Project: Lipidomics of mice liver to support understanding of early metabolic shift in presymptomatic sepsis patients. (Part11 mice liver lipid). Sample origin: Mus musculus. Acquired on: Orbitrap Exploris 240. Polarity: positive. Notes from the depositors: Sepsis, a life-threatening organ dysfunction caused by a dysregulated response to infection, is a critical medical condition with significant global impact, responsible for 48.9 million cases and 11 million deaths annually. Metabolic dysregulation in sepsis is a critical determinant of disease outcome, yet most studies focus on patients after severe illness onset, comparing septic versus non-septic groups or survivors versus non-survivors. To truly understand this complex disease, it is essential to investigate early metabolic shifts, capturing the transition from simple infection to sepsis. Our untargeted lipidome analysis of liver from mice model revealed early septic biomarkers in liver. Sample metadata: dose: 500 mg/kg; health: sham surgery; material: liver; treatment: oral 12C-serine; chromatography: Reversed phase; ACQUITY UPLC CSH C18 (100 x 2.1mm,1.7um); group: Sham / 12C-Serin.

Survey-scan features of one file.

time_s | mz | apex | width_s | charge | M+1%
796 | 803.342 | 5.3e5 | 6 | - | -
796 | 767.898 | 5.2e5 | 8 | - | -
796 | 827.107 | 5.1e5 | 8 | 2 | 81
796 | 819.977 | 4.9e5 | 3 | - | -
796 | 799.963 | 4.8e5 | 7 | - | -
796 | 852.626 | 4.5e5 | 7 | - | -
796 | 915.679 | 4.2e5 | 10 | - | -
796 | 783.202 | 4.1e5 | 4 | - | -
796 | 755.222 | 4.1e5 | 3 | - | -
796 | 737.101 | 3.8e5 | 6 | - | -
796 | 719.537 | 3.2e5 | 7 | - | -
796 | 823.228 | 8.2e5 | 5 | - | -
796 | 803.468 | 7.0e5 | 10 | - | -
796 | 818.563 | 7.0e5 | 3 | - | -
796 | 665.512 | 4.9e5 | 4 | - | -
796 | 746.890 | 4.9e5 | 10 | - | -
796 | 763.229 | 4.6e5 | 8 | - | -
796 | 1140.341 | 4.6e5 | 5 | - | -
796 | 738.768 | 4.5e5 | 3 | - | -
796 | 1155.103 | 4.2e5 | 3 | - | -
796 | 763.068 | 4.1e5 | 5 | - | -
796 | 916.085 | 4.0e5 | 5 | - | -
796 | 758.338 | 3.9e5 | 5 | - | -
796 | 660.556 | 3.9e5 | 3 | - | -
796 | 917.670 | 3.6e5 | 7 | - | -
796 | 797.712 | 3.6e5 | 12 | - | -
796 | 795.841 | 3.5e5 | 7 | - | -
796 | 772.791 | 3.0e5 | 7 | - | -
797 | 772.578 | 9.5e5 | 6 | - | -
797 | 779.455 | 6.8e5 | 6 | - | -
797 | 771.012 | 6.5e5 | 8 | - | -
797 | 785.079 | 6.4e5 | 9 | - | -
797 | 825.107 | 6.3e5 | 11 | - | -
797 | 774.249 | 6.3e5 | 3 | - | -
797 | 763.006 | 5.9e5 | 7 | - | -
797 | 771.122 | 5.7e5 | 5 | - | -
797 | 785.202 | 5.5e5 | 5 | - | -
797 | 769.347 | 5.4e5 | 6 | - | -
797 | 768.010 | 5.3e5 | 7 | - | -
797 | 848.621 | 5.3e5 | 7 | - | -
797 | 764.674 | 5.2e5 | 11 | - | -
797 | 768.120 | 5.2e5 | 7 | - | -
797 | 859.754 | 5.2e5 | 6 | - | -
797 | 865.637 | 4.6e5 | 5 | - | -
797 | 850.749 | 4.4e5 | 4 | - | -
797 | 805.341 | 4.2e5 | 7 | - | -
797 | 832.363 | 4.1e5 | 4 | - | -
797 | 797.252 | 4.1e5 | 5 | - | -
797 | 749.553 | 4.0e5 | 7 | - | -
797 | 803.216 | 3.9e5 | 7 | - | -
797 | 837.865 | 3.9e5 | 8 | - | -
797 | 848.871 | 3.8e5 | 4 | - | -
797 | 824.981 | 3.7e5 | 4 | - | -
797 | 1103.265 | 3.6e5 | 6 | - | -
797 | 867.012 | 3.2e5 | 5 | - | -
798 | 900.708 | 1.6e6 | 6 | 1 | 55
798 | 849.599 | 1.3e6 | 5 | 1 | 70
798 | 872.680 | 1.0e6 | 5 | 1 | 53
798 | 823.605 | 8.5e5 | 6 | - | -
798 | 777.574 | 7.7e5 | 12 | - | -
798 | 823.355 | 7.0e5 | 6 | - | -
798 | 785.915 | 6.4e5 | 5 | - | -
798 | 865.576 | 6.2e5 | 5 | 1 | 54
798 | 763.117 | 6.0e5 | 5 | - | -
798 | 828.733 | 6.0e5 | 8 | - | -
798 | 886.694 | 5.8e5 | 5 | 1 | 64
798 | 837.741 | 5.7e5 | 8 | - | -
798 | 782.355 | 5.6e5 | 5 | - | -
798 | 745.217 | 5.5e5 | 5 | - | -
798 | 798.695 | 5.5e5 | 5 | - | -
798 | 805.094 | 5.3e5 | 14 | - | -
798 | 805.217 | 5.3e5 | 4 | - | -
798 | 793.474 | 5.2e5 | 6 | - | -
798 | 799.714 | 5.2e5 | 8 | - | -
798 | 839.741 | 5.0e5 | 6 | - | -
798 | 859.630 | 4.7e5 | 12 | - | -
798 | 774.350 | 4.7e5 | 6 | - | -
798 | 772.454 | 4.7e5 | 7 | - | -
798 | 830.486 | 4.5e5 | 7 | - | -
798 | 817.724 | 4.5e5 | 5 | - | -
798 | 782.466 | 4.3e5 | 4 | - | -
798 | 841.493 | 4.2e5 | 5 | - | -
798 | 927.490 | 4.1e5 | 9 | - | -
798 | 812.224 | 4.1e5 | 7 | - | -
798 | 832.736 | 3.9e5 | 5 | - | -
798 | 1023.751 | 3.8e5 | 8 | - | -
798 | 843.242 | 3.7e5 | 4 | - | -
798 | 1169.614 | 3.7e5 | 3 | - | -
798 | 852.501 | 3.7e5 | 4 | - | -
798 | 784.954 | 3.6e5 | 5 | - | -
798 | 774.125 | 3.6e5 | 6 | - | -
798 | 783.691 | 3.6e5 | 8 | 3 | 123
798 | 753.111 | 3.5e5 | 5 | - | -
798 | 743.662 | 3.1e5 | 6 | - | -
798 | 792.209 | 3.1e5 | 5 | - | -
798 | 777.831 | 3.0e5 | 6 | - | -
798 | 814.818 | 2.9e5 | 5 | - | -
798 | 841.245 | 2.4e5 | 6 | - | -
798 | 764.569 | 1.1e6 | 8 | 1 | 35
798 | 793.582 | 7.7e5 | 12 | - | -
798 | 775.908 | 7.0e5 | 9 | 3 | 77
798 | 927.688 | 7.0e5 | 5 | - | -
798 | 797.030 | 6.9e5 | 4 | - | -
798 | 811.602 | 6.3e5 | 12 | - | -
798 | 788.694 | 6.0e5 | 6 | 3 | 71
798 | 779.241 | 5.9e5 | 8 | - | -
798 | 919.674 | 5.6e5 | 5 | - | -
798 | 780.907 | 5.2e5 | 5 | - | -
798 | 819.478 | 5.2e5 | 7 | - | -
798 | 782.244 | 5.1e5 | 6 | - | -
798 | 758.115 | 5.0e5 | 6 | - | -
798 | 784.245 | 5.0e5 | 5 | - | -
798 | 939.099 | 4.9e5 | 5 | - | -
798 | 845.121 | 4.5e5 | 3 | - | -
798 | 826.857 | 4.5e5 | 8 | - | -
798 | 770.902 | 4.4e5 | 6 | 3 | 124
798 | 808.472 | 4.1e5 | 6 | - | -
798 | 850.498 | 3.9e5 | 4 | - | -
798 | 826.609 | 3.8e5 | 7 | - | -
798 | 793.918 | 3.8e5 | 3 | - | -
798 | 754.778 | 3.7e5 | 6 | - | -
798 | 844.997 | 3.3e5 | 5 | - | -
798 | 792.139 | 3.2e5 | 6 | - | -
798 | 743.438 | 3.2e5 | 8 | - | -
798 | 765.901 | 3.2e5 | 9 | 3 | 179
799 | 806.598 | 8.4e5 | 6 | - | -
799 | 788.576 | 7.0e5 | 8 | - | -
799 | 826.983 | 6.7e5 | 6 | - | -
799 | 854.128 | 6.5e5 | 7 | - | -
799 | 795.255 | 6.3e5 | 7 | 3 | 88
799 | 769.455 | 6.2e5 | 8 | - | -
799 | 753.222 | 6.2e5 | 8 | - | -
799 | 753.332 | 5.7e5 | 8 | - | -
799 | 800.143 | 5.5e5 | 4 | - | -
799 | 764.453 | 5.5e5 | 6 | 3 | 100
799 | 779.130 | 5.5e5 | 6 | - | -
799 | 776.015 | 5.4e5 | 8 | - | -
799 | 814.098 | 5.3e5 | 8 | - | -
799 | 800.035 | 4.9e5 | 3 | - | -
799 | 777.351 | 4.9e5 | 5 | 3 | 137
799 | 843.370 | 4.8e5 | 5 | - | -
799 | 772.903 | 4.8e5 | 5 | - | -
799 | 795.030 | 4.6e5 | 6 | 3 | 105
799 | 795.140 | 4.6e5 | 5 | - | -
799 | 733.547 | 4.4e5 | 4 | - | -
799 | 772.683 | 4.3e5 | 10 | - | -
799 | 793.961 | 4.3e5 | 8 | - | -
799 | 806.717 | 4.2e5 | 5 | - | -
799 | 1169.365 | 4.1e5 | 8 | - | -
799 | 761.344 | 4.1e5 | 5 | - | -
799 | 791.916 | 4.0e5 | 7 | - | -
799 | 823.108 | 4.0e5 | 5 | - | -
799 | 841.369 | 3.9e5 | 3 | - | -
799 | 826.736 | 3.9e5 | 6 | 2 | 108
799 | 939.500 | 3.7e5 | 6 | - | -
799 | 1154.852 | 3.7e5 | 7 | - | -
799 | 779.018 | 3.6e5 | 8 | - | -
799 | 788.461 | 3.5e5 | 3 | - | -
799 | 939.301 | 3.3e5 | 9 | - | -
799 | 950.504 | 3.0e5 | 8 | - | -
799 | 846.746 | 3.0e5 | 5 | - | -
799 | 843.122 | 2.8e5 | 6 | 2 | 158
800 | 819.605 | 8.2e5 | 10 | - | -
800 | 790.465 | 7.4e5 | 8 | - | -
800 | 761.227 | 6.0e5 | 7 | - | -
800 | 746.555 | 5.9e5 | 9 | 2 | 56
800 | 835.989 | 5.6e5 | 5 | - | -
800 | 821.478 | 5.5e5 | 7 | - | -
800 | 1183.874 | 5.5e5 | 6 | - | -
800 | 785.464 | 5.4e5 | 6 | - | -
800 | 792.028 | 5.2e5 | 5 | - | -
800 | 806.481 | 5.1e5 | 7 | - | -
800 | 766.120 | 5.1e5 | 7 | 3 | 101
800 | 801.811 | 5.0e5 | 5 | - | -
800 | 950.703 | 4.9e5 | 6 | 1 | 69
800 | 762.563 | 4.9e5 | 8 | - | -
800 | 808.039 | 4.7e5 | 5 | - | -
800 | 748.218 | 4.3e5 | 4 | 3 | 157
800 | 801.216 | 4.2e5 | 9 | - | -
800 | 717.541 | 4.2e5 | 6 | - | -
800 | 787.025 | 4.0e5 | 6 | 3 | 114
800 | 757.894 | 4.0e5 | 6 | - | -
800 | 803.093 | 4.0e5 | 9 | - | -
800 | 1184.123 | 3.8e5 | 3 | - | -
800 | 762.784 | 3.8e5 | 3 | - | -
800 | 812.933 | 3.7e5 | 5 | - | -
800 | 808.262 | 3.6e5 | 5 | 3 | 202
800 | 814.938 | 3.3e5 | 8 | - | -
800 | 825.610 | 3.2e5 | 6 | - | -
800 | 1198.885 | 3.0e5 | 8 | - | -
800 | 835.737 | 3.0e5 | 4 | - | -
800 | 866.888 | 2.9e5 | 4 | - | -
800 | 808.148 | 2.6e5 | 5 | - | -
800 | 927.890 | 2.4e5 | 5 | - | -
800 | 610.540 | 1.1e6 | 5 | 1 | 46
800 | 686.572 | 7.2e5 | 4 | - | -
800 | 691.528 | 6.9e5 | 4 | 1 | 68
800 | 796.697 | 6.1e5 | 5 | - | -
800 | 798.477 | 5.5e5 | 6 | - | -
800 | 777.460 | 5.4e5 | 6 | - | -
